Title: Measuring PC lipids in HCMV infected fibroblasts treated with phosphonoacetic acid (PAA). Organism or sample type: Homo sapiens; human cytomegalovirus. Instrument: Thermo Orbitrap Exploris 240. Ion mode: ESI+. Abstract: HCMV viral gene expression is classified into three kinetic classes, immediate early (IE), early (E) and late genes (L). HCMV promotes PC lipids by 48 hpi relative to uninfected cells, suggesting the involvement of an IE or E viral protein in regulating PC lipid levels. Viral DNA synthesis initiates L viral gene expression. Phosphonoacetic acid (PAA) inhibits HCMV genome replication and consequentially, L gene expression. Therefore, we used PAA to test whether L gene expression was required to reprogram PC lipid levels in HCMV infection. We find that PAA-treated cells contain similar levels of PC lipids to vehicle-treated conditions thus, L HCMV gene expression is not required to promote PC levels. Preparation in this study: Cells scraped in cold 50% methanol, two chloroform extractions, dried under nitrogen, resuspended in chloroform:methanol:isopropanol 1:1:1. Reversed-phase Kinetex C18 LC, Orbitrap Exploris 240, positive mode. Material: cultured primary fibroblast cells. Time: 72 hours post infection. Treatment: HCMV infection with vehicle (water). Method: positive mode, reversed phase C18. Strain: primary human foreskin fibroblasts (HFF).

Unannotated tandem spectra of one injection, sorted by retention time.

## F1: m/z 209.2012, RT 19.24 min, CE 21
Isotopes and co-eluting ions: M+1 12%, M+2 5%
Peak	mass/charge	Relative intensity
1	209.2010	100
2	149.0233	4
3	167.0343	1

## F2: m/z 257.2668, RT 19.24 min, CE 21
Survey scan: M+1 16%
Peak	mass/charge	Relative intensity
1	257.2669	100
2	195.0127	2
3	196.0050	2
4	65.0919	1
5	110.9443	1

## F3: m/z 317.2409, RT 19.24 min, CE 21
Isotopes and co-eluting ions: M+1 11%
Peak	mass/charge	Relative intensity
1	102.1278	100
2	95.9155	10
3	75.0016	10
4	217.7955	10
5	227.8849	10
6	57.9354	10
7	264.9550	9
8	143.1832	9
9	150.1042	9

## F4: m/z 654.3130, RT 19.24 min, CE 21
Peak	mass/charge	Relative intensity
1	88.1121	100
2	404.8169	25
3	604.9348	25
4	232.2127	24
5	158.9639	23
6	315.6741	21
7	139.0749	20

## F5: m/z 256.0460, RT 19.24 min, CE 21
Peak	mass/charge	Relative intensity
1	256.0460	100
2	194.0093	65
3	125.1074	13
4	157.0793	9

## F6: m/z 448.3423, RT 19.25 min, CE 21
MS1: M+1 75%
Peak	mass/charge	Relative intensity
1	253.5582	100
2	170.4388	97
3	130.7629	93
4	165.5215	92
5	106.0183	88
6	65.0991	85
7	55.7157	85
8	77.5944	84
9	81.8278	82
10	209.6195	81

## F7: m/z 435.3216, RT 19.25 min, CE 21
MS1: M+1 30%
Peak	mass/charge	Relative intensity
1	435.3254	100
2	329.8100	37
3	52.9372	37
4	212.1718	33
5	384.7484	32
6	306.1180	31
7	269.0399	31
8	166.0967	28
9	253.2615	28
10	321.9340	28
11	80.0711	27

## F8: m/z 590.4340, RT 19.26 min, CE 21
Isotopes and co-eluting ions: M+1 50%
Peak	mass/charge	Relative intensity
1	102.1277	100
2	590.4348	18
3	281.0032	16
4	176.9786	15
5	206.9720	14
6	469.7066	14
7	80.8756	13
8	255.2142	13
9	112.9979	13
10	421.6564	12

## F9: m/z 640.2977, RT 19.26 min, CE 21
Peak	mass/charge	Relative intensity
1	102.1278	100
2	625.0380	19
3	223.9214	18
4	538.5363	18
5	349.9822	15
6	317.1032	15

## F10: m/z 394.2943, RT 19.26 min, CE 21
Peak	mass/charge	Relative intensity
1	394.2989	100
2	209.1170	82
3	150.0270	79
4	151.0274	62
5	203.0706	56
6	308.8579	54
7	77.0595	47

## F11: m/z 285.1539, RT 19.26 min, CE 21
Peak	mass/charge	Relative intensity
1	285.1536	100
2	243.1069	77
3	159.0129	63
4	116.9661	45
5	201.0599	44
6	241.0911	15
7	65.8838	10
8	72.0387	10
9	156.9056	10
10	176.8631	9
11	185.1123	9
12	104.0832	9

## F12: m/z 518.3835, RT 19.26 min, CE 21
Peak	mass/charge	Relative intensity
1	128.1071	100
2	161.8623	36
3	132.9338	30
4	369.7001	27

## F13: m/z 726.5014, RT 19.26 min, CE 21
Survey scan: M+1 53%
Peak	mass/charge	Relative intensity
1	102.1276	100
2	635.9602	15
3	78.0423	14
4	172.0397	13

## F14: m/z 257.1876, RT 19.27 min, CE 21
Peak	mass/charge	Relative intensity
1	257.1875	100
2	195.0129	3
3	221.0557	1
4	88.0762	1
5	92.0750	1
6	221.0694	1

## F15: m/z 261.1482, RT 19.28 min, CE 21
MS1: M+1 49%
Peak	mass/charge	Relative intensity
1	149.0236	100
2	223.0543	92
3	56.9212	86
4	228.8865	75

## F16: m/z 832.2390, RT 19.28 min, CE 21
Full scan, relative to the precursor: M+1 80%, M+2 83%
Peak	mass/charge	Relative intensity
1	832.2402	100
2	355.0701	57
3	221.0845	14
4	239.0952	12
5	299.0622	11
6	202.0900	10
7	281.0504	9
8	415.0369	9
9	149.0447	8
10	359.0285	8
11	455.9078	7
12	594.9656	6
13	296.7080	6
14	518.6180	6
15	576.5001	5

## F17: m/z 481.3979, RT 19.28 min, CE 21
Peak	mass/charge	Relative intensity
1	363.7899	100
2	422.8396	68
3	381.8006	33
4	318.7920	25
5	283.1751	24
6	423.8441	17
7	133.0861	9
8	440.8446	9
9	158.9646	9
10	364.7927	8
11	315.6588	7
12	319.7903	7
13	251.8387	7
14	242.2571	6
15	242.7555	6
16	336.8022	6

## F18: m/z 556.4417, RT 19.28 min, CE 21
Peak	mass/charge	Relative intensity
1	556.4414	100
2	149.0233	42
3	152.1640	24
4	188.1882	22
5	429.7332	20

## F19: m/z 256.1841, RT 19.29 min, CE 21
Peak	mass/charge	Relative intensity
1	256.1840	100
2	194.0092	5
3	125.1069	1

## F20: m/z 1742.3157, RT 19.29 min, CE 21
Peak	mass/charge	Relative intensity
1	598.1160	100
2	942.9802	94
3	880.4373	93
4	424.2078	88
5	838.6530	87
6	924.7143	85

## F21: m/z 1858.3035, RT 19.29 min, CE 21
Peak	mass/charge	Relative intensity
1	1731.8928	100
2	899.4387	74
3	1547.1917	70
4	1371.2405	67
5	188.3035	64
6	373.5285	61
7	385.3596	60
8	238.1380	60

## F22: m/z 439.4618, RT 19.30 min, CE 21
Peak	mass/charge	Relative intensity
1	200.0603	100
2	88.0687	97
3	80.9641	89

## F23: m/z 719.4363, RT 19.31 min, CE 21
Peak	mass/charge	Relative intensity
1	403.3674	100
2	181.2107	96
3	667.9449	95
4	353.6549	92
5	237.8903	89
6	360.4253	87

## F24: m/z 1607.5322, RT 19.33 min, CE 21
Peak	mass/charge	Relative intensity
1	412.9737	100
2	919.0189	89
3	285.5633	76
4	695.1140	75
5	617.8767	69
6	190.2828	63
7	196.2968	61

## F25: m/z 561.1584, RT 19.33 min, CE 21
Peak	mass/charge	Relative intensity
1	170.1544	100
2	161.0610	48
3	421.7921	46
4	286.7805	43

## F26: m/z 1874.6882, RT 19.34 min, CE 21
Peak	mass/charge	Relative intensity
1	1497.4052	100
2	1870.6172	94
3	785.8152	88
4	296.6224	87
5	177.9856	78
6	377.3367	75
7	243.7675	75
8	282.5532	75
9	529.7708	75
10	318.2180	70

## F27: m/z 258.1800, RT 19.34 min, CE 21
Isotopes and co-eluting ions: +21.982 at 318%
Peak	mass/charge	Relative intensity
1	258.1789	100
2	196.0055	10
3	135.9777	3

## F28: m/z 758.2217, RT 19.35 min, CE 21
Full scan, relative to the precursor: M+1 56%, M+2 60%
Peak	mass/charge	Relative intensity
1	758.2202	100
2	299.0617	28
3	355.0697	16
4	415.0368	11
5	503.1070	11
6	429.0882	10
7	281.0511	10
8	359.0284	9
9	221.0843	8
10	149.0452	7
11	341.0174	6
12	225.0427	5
13	239.0943	5
14	524.9631	3
15	125.8460	3
16	482.4589	3
17	308.8240	3

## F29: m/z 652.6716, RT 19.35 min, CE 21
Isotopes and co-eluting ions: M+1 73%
Peak	mass/charge	Relative intensity
1	88.1120	100
2	652.6722	42
3	565.5646	10
4	639.1395	8
5	141.9218	8
6	417.3488	8
7	240.9069	8
8	577.6816	8
9	422.8153	8
10	291.7098	8
11	105.9069	8
12	110.8729	8
13	279.2530	7
14	318.2666	7
15	568.5161	7
16	93.1249	7
17	114.8681	7
18	564.0911	7

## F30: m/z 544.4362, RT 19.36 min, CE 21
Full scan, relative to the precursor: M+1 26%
Peak	mass/charge	Relative intensity
1	227.0836	100
2	158.9640	81
3	89.9356	46
4	503.8534	45
5	188.1335	43
6	539.0499	43
7	199.9682	43
8	71.9774	38
